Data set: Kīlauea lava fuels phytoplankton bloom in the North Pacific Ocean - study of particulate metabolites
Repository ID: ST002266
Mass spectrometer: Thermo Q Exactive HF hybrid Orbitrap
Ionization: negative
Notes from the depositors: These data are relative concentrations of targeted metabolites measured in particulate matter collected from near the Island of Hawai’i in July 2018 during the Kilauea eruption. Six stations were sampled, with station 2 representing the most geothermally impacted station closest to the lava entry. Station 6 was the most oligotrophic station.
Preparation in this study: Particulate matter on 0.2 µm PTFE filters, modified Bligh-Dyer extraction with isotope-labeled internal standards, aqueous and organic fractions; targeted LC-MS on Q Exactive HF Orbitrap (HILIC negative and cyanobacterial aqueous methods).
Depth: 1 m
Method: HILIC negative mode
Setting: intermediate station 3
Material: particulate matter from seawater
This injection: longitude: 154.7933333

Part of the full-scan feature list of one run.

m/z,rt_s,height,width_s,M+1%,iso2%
129.055,811,7.4e4,27,-,-
134.960,811,6.5e4,11,-,-
224.927,811,6.0e4,9,-,-
114.935,814,2.8e5,6,-,-
227.788,814,1.4e5,29,-,-
149.962,814,7.4e4,12,-,-
60.870,815,3.4e5,14,-,-
246.058,815,6.1e4,7,-,-
140.965,816,9.9e4,47,-,-
117.928,816,7.7e4,14,-,-
60.967,818,1.9e5,8,-,-
213.784,818,1.0e5,14,-,-
110.933,818,8.8e4,19,-,-
99.925,818,6.2e4,10,-,-
61.017,819,3.0e5,6,-,-
206.163,819,5.7e4,11,-,-
61.010,820,1.0e5,10,-,-
142.916,821,7.2e4,17,-,-
121.029,821,3.1e5,15,-,-
61.027,821,2.2e5,31,-,-
60.974,821,1.0e5,20,-,-
229.887,822,6.7e4,11,-,-
135.944,824,2.0e5,73,-,-
92.049,824,1.4e5,28,-,-
280.906,824,1.3e5,32,-,-
170.996,824,7.5e4,8,-,-
239.141,824,5.4e4,6,-,-
103.003,825,2.5e5,7,-,-
222.915,825,1.1e5,65,-,-
232.925,825,7.8e4,17,-,-
223.798,825,7.7e4,40,-,-
199.170,825,7.5e4,9,-,-
238.908,826,1.1e5,29,-,-
176.956,826,9.3e4,24,-,-
114.935,827,3.2e5,16,-,-
87.008,827,6.5e4,35,-,-
129.055,827,6.4e4,10,-,-
83.024,828,2.9e5,4,-,-
109.040,828,1.7e5,4,-,-
181.014,829,1.1e5,10,-,-
71.013,829,8.6e4,13,-,-
115.003,830,1.7e5,16,-,-
84.008,830,7.3e4,15,-,-
208.950,831,7.4e4,23,-,-
85.028,831,7.1e4,13,-,-
207.051,831,5.4e4,4,-,-
60.967,832,1.8e5,33,-,-
350.868,832,1.4e5,85,-,-
102.988,832,9.7e4,12,-,-
61.004,832,8.7e4,9,-,-
143.107,834,2.1e5,188,-,-
188.954,834,1.4e5,70,-,-
206.952,835,2.2e5,38,-,-
150.937,835,1.2e5,42,-,-
180.958,835,7.7e4,8,-,-
176.817,835,6.1e4,8,-,-
61.017,836,3.0e5,29,-,-
88.003,836,9.1e4,22,-,-
103.039,836,8.2e4,16,-,-
314.882,837,1.4e5,62,-,-
114.935,838,3.2e5,15,-,-
205.160,838,2.6e5,189,-,-
61.009,838,1.2e5,21,-,-
272.925,838,9.5e4,44,-,-
142.916,838,7.3e4,9,-,-
133.017,838,7.2e4,23,-,-
213.074,839,2.3e5,14,-,-
89.023,839,7.9e4,34,-,-
239.140,839,7.2e4,14,-,-
60.870,840,3.5e5,9,-,-
61.036,840,1.7e5,48,-,-
111.019,840,6.7e4,18,-,-
146.045,840,5.4e4,14,-,-
170.996,841,6.4e4,10,-,-
148.112,841,6.3e4,8,-,-
214.081,841,2.3e5,70,-,-
291.869,841,1.6e5,8,-,-
102.055,841,8.0e4,12,-,-
164.939,842,2.5e5,79,-,-
249.884,842,7.5e4,22,-,-
88.003,843,1.1e5,11,-,-
136.891,843,7.6e4,15,-,-
134.960,844,8.3e4,8,-,-
351.042,844,6.2e4,11,-,-
60.967,845,2.2e5,13,-,-
118.965,845,1.4e5,30,-,-
198.968,845,1.1e5,15,-,-
132.983,846,1.8e5,96,-,-
357.131,846,5.7e4,5,-,-
132.867,847,3.7e5,29,-,-
94.963,847,8.5e4,31,-,-
222.930,849,2.8e5,87,-,-
256.891,849,2.6e5,65,-,-
61.027,849,1.9e5,33,-,-
214.933,849,1.3e5,23,-,-
75.993,849,1.2e5,149,-,-
60.979,849,9.6e4,22,-,-
61.005,849,9.5e4,7,-,-
290.867,850,9.5e4,22,-,-
211.282,850,4.2e4,9,-,-
